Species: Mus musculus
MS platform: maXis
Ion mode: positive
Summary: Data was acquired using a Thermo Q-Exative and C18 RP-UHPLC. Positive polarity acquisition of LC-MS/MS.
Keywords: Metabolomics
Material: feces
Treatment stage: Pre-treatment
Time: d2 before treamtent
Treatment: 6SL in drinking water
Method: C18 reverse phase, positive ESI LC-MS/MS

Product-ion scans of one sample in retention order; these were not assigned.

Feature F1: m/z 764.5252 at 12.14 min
over 50%:
764.524
up to 10%:
233.176; 282.843; 313.197; 322.198; 342.229; 351.724; 371.244; 380.242; 409.268; 438.288; 438.794; 447.286; 467.807; 468.306; 496.822; 525.347; 554.367; 563.374; 583.387; 584.904; 612.902; 621.428; 641.937; 679.451; 700.861; 737.506; 738.506

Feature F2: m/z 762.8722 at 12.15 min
over 50%:
380.242; 409.262; 438.284; 467.309; 495.817; 496.327; 496.824; 505.336; 525.349; 621.419
10 to 50%:
117.092; 175.130; 331.202; 380.830; 389.250; 408.752; 409.758; 438.792; 467.813; 503.313; 553.357; 563.373; 575.393; 582.374; 583.896; 612.413; 679.454; 760.858

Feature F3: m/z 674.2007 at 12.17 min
over 50%:
674.197
10 to 50%:
90.978; 174.074; 177.127; 309.172; 327.227; 337.074; 340.026; 365.049; 380.237; 409.158; 410.249; 425.249; 454.968; 467.309; 473.159; 474.652; 481.306; 496.851; 504.342; 512.684; 570.369; 577.885; 612.412; 637.919; 648.446; 670.613; 672.488

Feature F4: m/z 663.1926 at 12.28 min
over 50%:
663.195
10 to 50%:
90.980; 119.094; 158.966; 171.995; 184.891; 231.991; 255.055; 296.850; 371.236; 384.919; 402.774; 410.258; 412.258; 431.301; 431.785; 435.286; 437.275; 458.302; 460.294; 460.795; 467.316; 474.968; 482.798; 487.997; 513.688; 576.390; 577.379

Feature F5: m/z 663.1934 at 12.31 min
over 50%:
663.197
10 to 50%:
117.087; 132.991; 135.046; 158.967; 180.108; 220.998; 221.018; 255.055; 331.202; 373.741; 411.929; 495.328; 548.352; 570.568; 609.372; 648.456
up to 10%:
107.943; 314.191; 359.193; 435.705; 449.276; 461.286; 576.386; 598.413; 598.894; 606.894; 621.413

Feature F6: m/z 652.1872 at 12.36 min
over 50%:
409.265; 438.288
10 to 50%:
158.966; 222.948; 235.159; 245.087; 327.251; 366.725; 380.453; 381.244; 424.268; 435.288; 439.283; 448.203; 454.958; 460.342; 468.305; 475.794; 485.277; 493.659; 497.824; 515.372; 521.669; 526.344; 546.699; 554.873; 556.363; 607.226

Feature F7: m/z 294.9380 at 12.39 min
over 50%:
115.963
10 to 50%:
78.928; 117.958; 119.956; 133.975; 135.969; 158.962; 211.938; 229.959
up to 10%:
76.935; 98.957; 116.972; 118.970; 125.960; 126.962; 135.925; 140.002; 143.962; 149.950; 158.990; 184.877; 206.164; 213.960; 229.165; 231.954; 247.971; 252.968; 293.172

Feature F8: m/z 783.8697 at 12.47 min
over 50%:
783.877
up to 10%:
90.972; 99.080; 148.981; 157.109; 184.888; 184.983; 206.982; 248.166; 267.023; 371.244; 409.266; 466.300; 467.802; 482.009; 487.862; 495.328; 496.329; 497.329; 525.841; 582.387; 621.408; 679.455; 695.163; 699.961; 764.209; 764.878; 768.164

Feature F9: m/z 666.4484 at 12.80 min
over 50%:
666.445
10 to 50%:
150.100; 157.115; 158.963; 174.097; 174.166; 215.141; 226.953; 263.171; 291.019; 294.946; 343.220; 359.235; 373.229; 431.780; 438.320; 439.272; 444.115; 445.272; 468.836; 497.335; 525.347; 532.676; 627.927; 634.465; 656.139; 663.938; 664.460

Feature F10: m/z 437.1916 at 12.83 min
over 50%:
437.194
10 to 50%:
122.038; 147.001; 154.995; 159.013; 175.209; 184.894; 214.252; 233.074; 234.076; 252.074; 255.054; 267.075; 276.057; 300.168; 313.107; 327.226; 330.986; 347.194; 369.190; 371.190; 395.277; 435.320
up to 10%:
227.061; 302.145; 344.359; 348.210; 389.167

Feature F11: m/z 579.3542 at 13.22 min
over 50%:
579.353
10 to 50%:
184.983; 206.937; 243.085; 258.104; 327.233; 355.193; 373.206; 373.247; 413.158; 453.182
up to 10%:
147.040; 172.045; 173.029; 185.885; 221.008; 253.039; 254.895; 283.088; 309.026; 310.013; 327.128; 328.231; 355.077; 370.158; 383.257; 437.202; 453.241

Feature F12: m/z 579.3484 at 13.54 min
over 50%:
579.352
10 to 50%:
119.087; 255.074; 327.232; 375.238
up to 10%:
132.098; 148.986; 158.963; 199.068; 206.988; 220.808; 245.060; 254.837; 274.102; 299.191; 302.971; 304.114; 329.228; 368.174; 383.302; 400.117; 424.258; 444.278; 453.282; 461.116; 511.235; 512.139; 563.260

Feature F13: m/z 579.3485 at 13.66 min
over 50%:
579.350
10 to 50%:
159.961; 233.066; 293.066; 311.111; 328.222; 343.222; 373.227; 460.282; 526.877
up to 10%:
100.911; 178.996; 189.011; 202.954; 214.083; 246.065; 261.104; 271.114; 288.115; 305.029; 319.210; 343.156; 346.681; 364.198; 507.255; 531.271; 533.280; 577.363

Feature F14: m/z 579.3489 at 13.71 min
over 50%:
579.347
10 to 50%:
231.062; 255.060; 327.224; 345.196; 445.052; 465.360; 533.341; 577.372
up to 10%:
88.053; 146.909; 149.100; 183.068; 229.120; 233.070; 236.990; 238.912; 246.116; 259.018; 278.185; 285.195; 299.191; 323.159; 347.160; 462.226; 479.319; 484.254; 513.269
